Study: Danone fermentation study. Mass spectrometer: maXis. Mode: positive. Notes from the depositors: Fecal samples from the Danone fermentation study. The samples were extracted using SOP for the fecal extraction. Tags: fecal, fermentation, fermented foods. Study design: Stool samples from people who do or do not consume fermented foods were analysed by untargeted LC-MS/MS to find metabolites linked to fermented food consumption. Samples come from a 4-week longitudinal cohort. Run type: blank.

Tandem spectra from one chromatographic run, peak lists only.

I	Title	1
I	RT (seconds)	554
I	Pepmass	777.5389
mz,Height
87.0463,38
157.1249,29
158.9657,36
184.8898,24
216.1606,24
226.9505,66
294.9425,29
336.9301,27
337.1026,25
347.2235,23
429.2891,21
469.3327,21
546.2260,46
756.5206,35
764.0158,22
774.3085,31
774.8839,23
775.0814,23
775.5500,83
775.6053,30
776.0139,44
777.5359,1000
//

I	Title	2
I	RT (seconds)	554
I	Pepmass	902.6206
mz,Height
158.9632,55
200.9511,31
226.9503,209
252.8738,88
294.9322,50
430.9183,66
470.1260,31
566.8923,33
587.5580,51
814.5519,33
836.8981,34
844.7332,31
873.5916,48
879.5844,42
880.6000,59
898.9158,45
899.3008,37
899.6158,55
899.9387,44
900.5591,31
900.6516,128
902.6265,1000
//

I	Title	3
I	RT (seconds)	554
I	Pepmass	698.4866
mz,Height
90.9769,92
158.9633,314
216.9187,85
226.9514,1000
229.1467,87
287.1794,111
337.0983,92
359.2484,71
359.8622,92
361.0805,92
362.9250,335
430.9156,229
558.7251,83
618.0277,78
669.9639,71
676.8763,73
695.2230,137
695.4619,127
695.8666,104
695.9691,160
696.5077,90
698.4797,920
//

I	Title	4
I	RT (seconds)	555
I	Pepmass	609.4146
mz,Height
87.0424,44
90.9751,26
200.9518,25
233.1752,22
252.8758,20
267.1772,19
273.1846,22
302.2008,29
305.8857,26
331.2064,20
336.9202,21
337.0974,24
404.9160,36
543.8891,19
544.9343,21
575.1635,19
607.7532,21
609.4132,1000
//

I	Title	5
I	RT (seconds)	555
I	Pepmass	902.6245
mz,Height
117.0923,59
158.9640,31
184.8890,30
200.9496,26
226.9541,90
362.9289,42
430.9119,63
566.8942,44
729.4952,19
873.5875,18
874.1152,29
880.6250,38
880.9254,20
881.2787,22
899.2848,38
899.6289,54
899.6958,29
899.9562,40
900.1490,65
900.6457,36
900.8785,25
902.6246,1000
//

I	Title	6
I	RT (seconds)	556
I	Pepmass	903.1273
mz,Height
117.0904,29
158.9637,29
226.9510,153
284.8169,35
362.9246,64
430.9117,74
488.3608,27
850.2803,37
872.5894,37
873.5859,28
875.1590,28
878.6221,27
880.5955,43
880.9244,46
899.2819,57
899.6140,43
900.1351,70
900.2938,27
900.6566,51
901.1447,44
901.6074,117
903.1288,1000
//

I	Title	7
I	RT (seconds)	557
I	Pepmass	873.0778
mz,Height
158.9635,31
226.9518,176
233.1837,29
261.1710,29
292.8828,29
362.9244,44
365.1364,30
430.9147,44
496.8244,29
498.9023,54
533.2625,31
566.8867,72
844.0463,33
844.5602,52
849.5644,41
850.0672,43
851.0933,32
870.1068,81
870.5859,88
871.1060,63
871.3461,38
873.0840,1000
//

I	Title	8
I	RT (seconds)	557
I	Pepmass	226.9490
mz,Height
90.9767,1000
158.9625,416
//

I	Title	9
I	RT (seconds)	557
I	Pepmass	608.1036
mz,Height
100.0900,333
115.0764,363
117.0891,451
184.8868,627
186.1228,765
200.9520,1000
208.9258,323
215.1541,412
226.9495,382
248.1643,343
286.8647,657
331.2106,441
336.9281,441
401.2214,441
439.8669,392
478.8419,343
537.2935,392
602.0981,480
602.4198,323
602.7504,373
605.3677,441
605.4030,569
//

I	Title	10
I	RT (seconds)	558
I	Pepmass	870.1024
mz,Height
81.0328,173
90.9777,169
158.9652,446
203.1242,194
226.9499,1000
362.9272,543
566.8913,381
634.8883,187
762.9943,198
786.0157,187
786.5336,230
821.0587,201
821.5441,230
827.0699,183
827.5818,205
849.5828,932
850.0787,896
850.5670,277
851.5823,194
866.0944,180
867.5883,212
870.1051,486
//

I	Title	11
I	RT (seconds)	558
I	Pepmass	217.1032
mz,Height
80.9492,109
90.9717,17
114.0868,17
157.0369,22
158.9610,17
217.1041,1000
//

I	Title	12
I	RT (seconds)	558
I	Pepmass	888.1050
mz,Height
87.0440,99
101.1038,112
106.1400,103
158.9674,110
175.1324,99
216.9219,156
226.9510,451
252.8732,114
284.8189,105
311.9282,108
364.2521,103
430.9175,116
447.9048,99
550.9435,93
556.8523,105
781.4384,86
863.5851,112
864.5982,184
884.5884,91
886.1303,120
886.6010,842
888.1050,1000
//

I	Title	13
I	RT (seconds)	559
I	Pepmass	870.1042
mz,Height
87.0436,333
90.9787,114
158.9668,370
159.1438,94
184.8958,137
226.1194,98
226.9522,543
252.8776,172
343.2135,118
362.9238,210
430.9126,137
460.6671,98
566.8865,162
820.5463,137
821.0737,250
849.5068,110
849.5791,628
850.0809,647
850.5875,276
851.0835,133
867.5739,146
870.1037,1000
//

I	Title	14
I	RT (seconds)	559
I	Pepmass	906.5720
mz,Height
158.9637,32
226.9526,93
872.5873,121
873.0867,131
873.5775,82
874.0886,72
902.1196,70
902.6260,781
903.1263,1000
903.6305,513
904.1271,160
904.6241,70
//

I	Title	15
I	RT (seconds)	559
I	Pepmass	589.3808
mz,Height
119.0906,49
133.0290,58
158.9662,53
175.1171,51
184.8882,110
185.8925,61
186.9085,53
216.9238,112
218.9262,67
226.9541,234
233.1743,49
256.8965,53
258.1469,56
293.0765,49
346.7904,71
352.7995,59
352.9068,53
388.9549,69
420.8845,56
552.7653,49
584.2363,59
587.5478,1000
//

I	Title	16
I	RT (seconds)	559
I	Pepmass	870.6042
mz,Height
87.0437,242
184.8881,150
226.9493,723
357.1886,94
362.9182,126
430.9207,116
467.8100,114
566.8862,128
591.3610,108
820.5497,270
821.0528,200
821.5618,162
826.5457,124
849.5695,1000
850.0179,174
850.0835,840
850.5787,675
858.3222,106
866.5953,134
868.1187,94
868.6451,98
870.5987,990
//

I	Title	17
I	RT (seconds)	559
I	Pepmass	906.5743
mz,Height
158.9646,33
226.9533,98
362.9241,36
872.5757,162
873.0768,162
873.5920,76
874.0919,41
902.0989,35
902.6241,835
902.9191,30
903.1304,1000
903.6284,549
903.7114,32
904.0618,50
904.1327,259
904.6322,79
//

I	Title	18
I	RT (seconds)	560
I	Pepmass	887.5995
mz,Height
88.9114,40
158.9661,68
216.9235,61
223.1698,40
226.9538,228
233.1747,46
235.1801,40
274.9299,40
294.9390,49
326.8836,49
352.8097,134
383.9448,40
580.3079,42
752.9404,50
782.3701,43
798.6977,46
812.5544,43
851.4263,43
863.5706,47
864.6004,108
884.3942,43
887.6040,1000
//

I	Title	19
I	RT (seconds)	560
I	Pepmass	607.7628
mz,Height
101.0998,438
107.9669,438
175.1340,667
184.8939,419
197.1127,352
200.9500,981
226.9566,419
273.1854,324
355.8351,371
371.2532,381
389.2581,571
487.3085,343
533.1016,343
581.6016,619
590.0548,314
592.5716,333
603.9865,619
604.4270,1000
605.4148,848
//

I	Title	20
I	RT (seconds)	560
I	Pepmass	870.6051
mz,Height
87.0445,251
158.9645,187
226.9518,1000
261.1740,122
306.2089,97
345.2285,103
362.9245,111
430.9151,159
566.8865,145
634.8775,93
791.5347,94
820.5559,224
821.0403,117
821.5540,125
826.5784,102
827.0814,114
849.5776,829
850.0789,798
850.5868,335
851.0878,223
867.6215,133
870.6003,946
//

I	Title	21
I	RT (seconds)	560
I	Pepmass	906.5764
mz,Height
158.9617,41
226.9492,126
850.0715,34
872.5829,159
873.0800,175
873.5853,68
874.0920,79
902.1157,52
902.5359,32
902.6286,952
903.1310,1000
903.6298,561
904.1301,296
904.6361,129
//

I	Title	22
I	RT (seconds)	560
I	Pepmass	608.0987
mz,Height
117.0907,360
139.0519,333
186.1211,430
226.9486,956
247.8262,298
248.1676,316
267.1820,710
287.1904,377
337.9371,518
363.9156,298
404.9198,447
554.3863,307
573.2914,324
605.4033,1000
//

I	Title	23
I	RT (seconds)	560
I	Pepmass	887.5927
mz,Height
90.9764,83
117.0920,70
184.8919,77
200.1106,60
200.9487,81
226.9539,364
233.1880,74
242.9225,87
243.9394,96
285.9771,68
342.8647,68
362.9239,117
447.8159,117
752.6032,59
836.0916,81
860.5861,62
864.1013,117
865.0817,104
880.0016,59
885.0885,87
885.6083,66
887.6027,1000
//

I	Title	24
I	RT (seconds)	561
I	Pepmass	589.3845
mz,Height
87.0422,35
90.9764,40
158.9635,52
184.8896,105
185.8826,35
216.9241,142
226.9539,168
284.9103,41
320.8611,59
346.7946,34
352.7961,46
352.8947,77
388.8526,59
420.8866,58
422.8996,39
456.8367,85
524.8286,34
553.6480,34
574.0566,39
587.4160,51
587.5516,1000
589.3848,619
//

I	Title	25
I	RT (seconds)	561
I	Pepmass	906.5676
mz,Height
158.9634,51
226.9515,171
430.9128,42
872.5811,142
873.0807,180
873.5790,124
874.0865,34
880.2663,37
880.9472,44
902.1240,40
902.6252,836
903.1232,1000
903.6284,478
904.1270,214
904.6344,79
//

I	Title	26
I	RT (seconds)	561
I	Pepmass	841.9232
mz,Height
158.9594,208
184.8860,145
226.9500,1000
233.1770,119
284.8209,122
294.9374,135
327.6994,139
352.9016,149
362.9284,399
430.9147,330
498.9002,122
525.3485,139
582.8799,135
634.8931,132
783.8396,145
806.5684,125
820.5604,462
821.0742,224
821.5536,221
822.1833,165
838.5660,122
839.5883,155
//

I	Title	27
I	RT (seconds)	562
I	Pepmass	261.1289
mz,Height
90.9776,105
92.9820,18
125.9408,16
165.1082,13
189.0884,11
191.8945,15
202.1982,24
204.0809,13
209.9055,13
261.1306,1000
//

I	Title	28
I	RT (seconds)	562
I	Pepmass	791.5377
mz,Height
158.9609,403
184.8933,177
216.9272,349
226.9508,618
243.9417,290
252.8714,172
284.8127,185
430.9120,219
537.0443,172
734.0024,206
756.5023,252
757.4911,160
764.8817,214
768.5231,277
769.0298,416
787.5419,164
787.6027,244
788.0877,168
788.5485,210
789.0627,235
789.3204,151
791.5338,1000
//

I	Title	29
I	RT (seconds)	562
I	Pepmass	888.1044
mz,Height
90.9781,222
158.9633,145
184.8925,173
186.1222,131
226.9534,627
273.1838,142
294.7509,125
488.7886,128
488.8723,135
582.8751,121
717.7333,121
750.0994,125
772.6978,149
851.1274,152
864.5967,183
871.4579,125
884.6112,177
885.6442,121
885.9648,173
886.1960,121
886.5953,509
888.1001,1000
//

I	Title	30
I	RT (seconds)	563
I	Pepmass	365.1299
mz,Height
90.9540,13
90.9762,128
126.8628,16
135.9999,15
145.0271,15
158.9632,185
178.0596,11
184.8926,71
201.0038,11
222.9866,12
226.9494,170
227.9613,36
243.0768,11
298.9610,12
320.8618,9
322.9765,9
354.3443,14
363.1206,24
363.1838,19
363.2441,42
365.1352,1000
//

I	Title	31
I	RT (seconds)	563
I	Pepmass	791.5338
mz,Height
158.9639,148
166.1368,67
184.8865,112
216.9212,173
218.9175,69
226.9512,531
352.8066,83
420.8789,108
422.9100,73
488.8700,73
710.4768,125
744.8454,69
747.4771,117
747.5152,161
757.5366,77
769.0204,108
776.2444,69
777.7286,77
787.4968,85
789.0320,73
789.5661,125
791.5317,1000
//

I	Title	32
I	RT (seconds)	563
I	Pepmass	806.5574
mz,Height
158.9630,345
184.9001,80
190.9024,84
226.9515,749
276.9474,91
311.9274,65
352.8035,74
362.9255,164
430.9145,109
465.2314,82
498.9093,118
509.8175,82
566.8840,67
598.6347,76
764.1992,67
764.4613,84
774.0896,99
795.5557,67
802.8715,91
803.2131,72
804.5736,97
806.5554,1000
//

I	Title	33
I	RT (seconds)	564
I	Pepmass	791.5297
mz,Height
216.9308,33
226.9516,233
243.9455,33
352.8957,45
642.6895,41
747.4792,48
753.0089,35
756.4985,66
760.3450,41
768.5270,84
769.0211,63
770.5069,46
774.2311,36
776.5294,44
787.0363,39
787.4744,39
787.5351,66
788.5264,45
788.9273,48
789.3289,35
789.5568,91
791.5315,1000
//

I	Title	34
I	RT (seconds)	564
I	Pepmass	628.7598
mz,Height
90.9760,206
136.9654,70
158.9620,178
175.1333,108
195.0918,78
200.9581,75
209.0188,80
226.9525,1000
244.1595,88
337.1025,158
345.2448,85
392.2689,73
421.9093,145
452.2940,108
605.5238,73
609.0627,75
609.4037,95
609.7790,75
610.0922,125
610.3989,90
625.3861,85
628.7580,807
//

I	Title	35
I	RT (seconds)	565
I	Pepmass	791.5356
mz,Height
158.9656,65
206.1436,28
216.9236,83
226.9532,119
243.9402,32
284.8168,38
430.9124,71
469.3013,29
488.8578,31
556.8570,27
587.5549,45
710.5096,26
747.5084,43
756.4958,35
768.5295,117
769.0276,44
769.5469,27
786.9849,29
787.5327,88
789.0579,140
789.5699,121
791.5328,1000
//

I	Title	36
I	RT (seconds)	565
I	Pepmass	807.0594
mz,Height
117.0525,38
158.9614,73
226.9500,134
243.9403,80
252.8755,45
329.2381,37
336.9246,36
346.8022,37
362.9183,70
363.9208,49
430.9092,38
696.1626,35
727.5150,47
764.5199,56
786.0181,34
789.3644,35
795.1555,43
798.0173,35
803.5519,37
804.0823,35
805.5276,84
807.0604,1000
//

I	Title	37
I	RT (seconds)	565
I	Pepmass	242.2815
mz,Height
86.0544,53
87.1008,53
90.9804,122
106.9487,47
125.0942,55
141.0138,87
173.0654,34
175.9637,83
201.0275,60
242.2853,1000
//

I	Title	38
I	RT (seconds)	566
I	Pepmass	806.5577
mz,Height
90.9764,63
158.9658,97
200.9558,39
203.1425,38
226.9521,298
336.9388,31
352.4139,27
362.9279,49
404.9185,36
428.6531,28
430.9093,61
498.9015,27
771.5726,27
772.2802,27
783.2139,36
783.8657,53
800.0623,31
802.8826,48
803.7195,27
804.0740,52
804.3412,28
806.5596,1000
//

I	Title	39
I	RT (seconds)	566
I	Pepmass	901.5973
mz,Height
87.0440,46
90.9705,47
158.9676,47
197.1107,48
226.9522,309
362.9292,52
430.9178,117
566.8913,70
849.5819,42
872.5906,55
878.6002,63
879.0978,73
880.2823,43
880.6093,68
881.2629,80
898.5649,60
898.9542,75
899.1158,94
899.2806,104
899.4266,70
899.6191,192
901.5991,1000
//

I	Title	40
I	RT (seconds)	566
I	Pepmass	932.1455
mz,Height
117.0860,78
158.9664,175
200.9437,55
216.9223,68
226.9518,276
252.8797,98
362.9261,96
420.8723,74
430.9097,61
626.8441,60
762.8275,52
880.6183,97
901.6088,66
902.1077,156
902.6213,100
903.1123,90
913.0312,61
928.1551,53
929.1491,100
929.6688,81
930.6318,414
932.1506,1000
//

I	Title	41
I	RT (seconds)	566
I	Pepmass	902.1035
mz,Height
90.9782,27
158.9629,32
226.9505,191
341.1928,34
362.9268,39
430.9153,61
566.8818,30
634.8793,29
864.3030,27
873.0770,33
878.5973,67
879.0962,85
879.6083,48
880.6110,58
880.9361,65
898.9502,43
899.1282,104
899.2843,74
899.6185,141
899.9578,71
900.1241,45
902.1054,1000
//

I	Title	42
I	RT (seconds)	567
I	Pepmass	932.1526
mz,Height
117.0890,61
158.9669,71
184.8902,50
216.9243,109
226.9518,202
320.8633,58
362.8916,49
388.8455,38
420.7989,48
420.8819,45
556.8513,41
860.8017,47
901.5034,64
901.5990,144
902.0980,172
902.5861,92
903.0953,58
929.1620,89
929.6665,46
930.1619,84
930.6426,275
932.1550,1000
//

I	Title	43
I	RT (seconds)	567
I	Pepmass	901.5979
mz,Height
87.0442,23
226.9521,114
362.9261,29
430.9139,38
498.9073,19
566.8919,22
587.5499,15
842.2638,14
872.5641,14
878.5994,82
879.1064,53
879.5973,43
880.0921,13
880.2748,19
880.6193,22
880.9485,15
898.9493,30
899.1218,69
899.2665,31
899.6252,126
900.0684,19
901.6001,1000
//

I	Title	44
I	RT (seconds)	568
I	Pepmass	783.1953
mz,Height
158.9616,108
201.0432,62
206.1354,57
217.0303,75
226.9534,433
259.1628,69
331.8710,68
352.7906,71
439.1305,64
447.8915,80
582.7938,71
621.0030,59
705.6089,62
762.4736,68
764.2059,101
764.5344,64
779.5244,169
780.5216,156
780.5800,94
780.8489,59
781.2094,266
783.1945,1000
//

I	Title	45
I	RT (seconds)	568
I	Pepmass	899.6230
mz,Height
87.0436,316
158.9646,306
226.9520,507
284.1686,89
320.8616,100
362.9258,116
430.9156,125
566.8828,129
587.5563,106
831.6210,87
841.5664,83
849.5613,179
850.1039,158
856.0850,121
878.5961,626
879.0945,1000
879.6063,316
880.0969,173
880.2781,202
896.3636,96
897.2840,106
899.6221,653
//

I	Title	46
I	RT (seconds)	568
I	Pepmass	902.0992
mz,Height
87.0441,24
158.9611,19
226.9531,57
362.9245,14
487.3218,13
566.8867,20
856.0853,9
872.5881,11
878.5916,65
879.0998,81
879.5003,10
879.6003,39
880.1014,14
880.9415,21
898.9445,9
899.1185,82
899.2676,22
899.6183,111
899.9432,19
900.1316,53
900.3105,13
902.0992,1000
//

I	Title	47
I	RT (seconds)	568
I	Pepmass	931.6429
mz,Height
90.9792,23
158.9627,36
218.9219,26
226.9514,115
294.9403,24
352.8926,17
353.8976,19
389.8488,17
430.9145,35
489.8864,17
634.8865,20
862.7460,21
879.0983,24
901.5981,233
902.0983,185
902.6007,85
903.0923,22
908.0740,19
929.1469,26
929.6764,51
930.1089,17
931.6400,1000
//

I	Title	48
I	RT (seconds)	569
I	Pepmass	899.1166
mz,Height
87.0444,462
158.9655,101
226.9502,688
294.9413,120
329.1920,124
430.9109,112
503.3055,126
566.8821,153
573.3636,224
647.3949,147
841.5701,110
849.5759,186
850.0806,203
850.5749,178
878.5978,1000
879.0920,872
879.6040,511
879.6595,114
880.0812,217
895.5681,132
896.6309,172
899.1190,843
//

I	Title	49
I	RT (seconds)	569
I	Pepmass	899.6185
mz,Height
87.0445,158
115.0735,98
158.9618,72
226.9527,455
362.9290,92
371.2367,113
430.9121,225
498.8952,170
566.8894,112
587.5408,87
626.8416,75
821.0445,72
849.5683,123
863.5723,87
878.5927,583
879.0936,847
879.5942,287
880.0906,123
880.6127,194
880.7839,96
897.6337,84
899.6198,1000
//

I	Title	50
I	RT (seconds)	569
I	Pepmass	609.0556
mz,Height
184.8848,177
200.1172,70
200.9525,177
226.9485,136
229.1441,75
241.1058,72
252.8664,101
271.8948,58
314.2008,60
315.1585,51
335.9814,53
336.9225,78
337.1043,172
345.2245,72
371.8836,53
437.2078,49
437.2809,82
597.3756,63
605.4180,49
606.6848,70
607.4044,58
609.0637,1000
//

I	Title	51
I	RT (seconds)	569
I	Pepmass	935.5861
mz,Height
184.8886,42
226.9496,223
362.9235,70
430.9091,57
498.8968,30
634.8742,44
901.5963,237
902.0021,38
902.1069,172
902.5965,158
903.1040,122
931.1404,90
931.5454,43
931.6457,1000
932.0555,31
932.1442,934
932.6484,569
933.1415,229
933.6663,86
//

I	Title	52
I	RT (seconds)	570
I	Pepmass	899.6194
mz,Height
87.0429,124
203.1264,99
226.9507,490
284.8109,75
362.9324,137
430.9093,225
649.4047,71
814.5343,136
815.0389,74
842.5864,96
843.2615,75
849.5797,129
850.0751,181
850.5718,129
878.5922,834
879.0988,892
879.5958,319
880.0962,119
880.5977,141
880.9495,87
895.5941,92
899.6207,1000
//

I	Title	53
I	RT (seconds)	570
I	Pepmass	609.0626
mz,Height
87.0432,211
117.0888,75
189.0039,70
200.1181,103
200.9516,149
229.1349,68
243.9347,61
257.1599,70
261.1556,75
284.1537,61
320.8788,64
336.9076,70
342.7753,59
407.9477,59
437.9684,77
541.4990,81
593.3974,145
600.8022,72
603.8218,66
607.4139,83
607.4984,77
609.0677,1000
//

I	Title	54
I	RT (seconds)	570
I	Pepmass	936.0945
mz,Height
158.9640,67
226.9509,315
243.9443,32
362.9256,62
430.9094,45
880.2903,37
880.9587,41
901.4084,32
901.6014,409
902.0980,313
902.6097,205
903.0984,72
903.6163,44
931.6483,667
931.8185,31
932.1470,1000
932.6488,754
933.1552,292
933.6545,160
934.1532,51
//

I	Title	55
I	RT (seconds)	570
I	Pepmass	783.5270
mz,Height
87.0443,184
184.8934,79
200.9544,84
223.1004,75
226.9467,156
227.9570,81
252.8722,64
258.1615,71
430.9097,75
616.4344,68
648.8152,75
698.9948,69
758.5445,68
762.5081,163
764.1951,120
764.5288,88
767.7797,66
768.6588,71
780.5123,133
781.2054,184
781.5416,114
783.5282,1000
//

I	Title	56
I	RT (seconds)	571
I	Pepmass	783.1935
mz,Height
117.0889,78
184.8829,78
216.9234,198
226.9516,344
294.9443,73
344.8615,76
362.9265,101
376.9309,80
616.2542,78
621.4205,71
710.6714,80
738.4836,73
762.5128,191
764.1792,118
765.4802,92
767.5151,78
779.5002,212
779.9052,90
780.5206,196
781.1884,71
781.5187,127
783.1895,1000
//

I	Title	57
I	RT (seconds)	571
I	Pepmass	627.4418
mz,Height
81.0322,261
90.9767,136
117.0910,477
158.9650,122
175.1382,149
216.9229,189
226.9525,1000
284.8053,225
302.2029,122
337.1001,139
344.9051,122
352.8878,172
362.9285,142
368.0418,113
389.2554,146
545.9448,132
551.0580,126
592.2833,119
597.5068,149
604.4568,156
619.3986,149
623.5673,122
//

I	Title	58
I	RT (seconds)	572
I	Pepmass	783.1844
mz,Height
158.9641,108
184.8888,65
226.9500,63
316.9788,63
365.1357,59
379.9035,59
412.8554,65
447.9084,74
612.4132,61
655.9317,59
725.1697,67
725.5145,61
760.0393,69
763.0972,71
764.5289,74
777.5602,63
778.3395,63
779.5221,225
780.5407,117
781.3277,61
781.5388,169
783.1929,1000
//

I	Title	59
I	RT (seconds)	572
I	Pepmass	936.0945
mz,Height
158.9643,82
226.9518,177
362.9245,53
430.9140,39
880.6080,43
901.6024,219
902.1069,197
902.6173,51
903.1083,87
931.5623,55
931.6462,511
932.1475,1000
932.6508,575
932.9546,51
933.1529,317
933.6519,131
934.1454,38
//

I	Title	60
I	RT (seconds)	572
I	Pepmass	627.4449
mz,Height
90.9745,199
117.0903,184
139.0722,153
158.9648,168
175.1322,171
186.1256,411
198.1228,159
215.1456,153
216.9211,230
218.9178,165
226.9512,1000
284.8052,122
313.1961,122
421.7982,131
422.8813,115
538.1516,106
603.4102,134
604.5751,128
625.3683,118
625.4051,330
//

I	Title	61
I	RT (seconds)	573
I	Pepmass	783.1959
mz,Height
87.0440,80
90.9779,45
157.1261,39
158.9648,50
216.9256,48
226.9506,125
252.8736,62
362.9208,48
394.8538,40
401.9580,40
420.7712,40
724.9089,44
763.0162,69
763.5137,47
765.0375,39
767.8489,47
779.5188,95
780.1341,59
781.2059,64
781.5413,109
781.6196,40
783.2022,1000
//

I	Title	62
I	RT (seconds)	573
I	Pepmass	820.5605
mz,Height
158.9629,231
185.8878,86
226.9548,286
243.9427,148
265.9629,100
362.9282,105
420.8891,195
430.9201,138
447.9038,105
498.7107,83
515.8862,150
646.4545,109
650.8423,107
768.2476,79
785.5945,107
786.0209,117
792.0269,93
797.5440,157
802.2111,86
816.5573,129
817.0749,107
820.5560,1000
//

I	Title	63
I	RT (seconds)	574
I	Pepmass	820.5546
mz,Height
173.0268,42
215.1614,48
226.9520,265
242.9224,48
379.9193,52
420.8847,42
447.9035,63
733.4912,55
763.5363,58
785.5305,117
786.0285,50
798.0351,66
798.5547,49
803.8185,47
804.1409,43
816.6645,55
816.7786,46
817.2072,71
817.5360,60
818.0834,69
818.5983,101
820.5571,1000
//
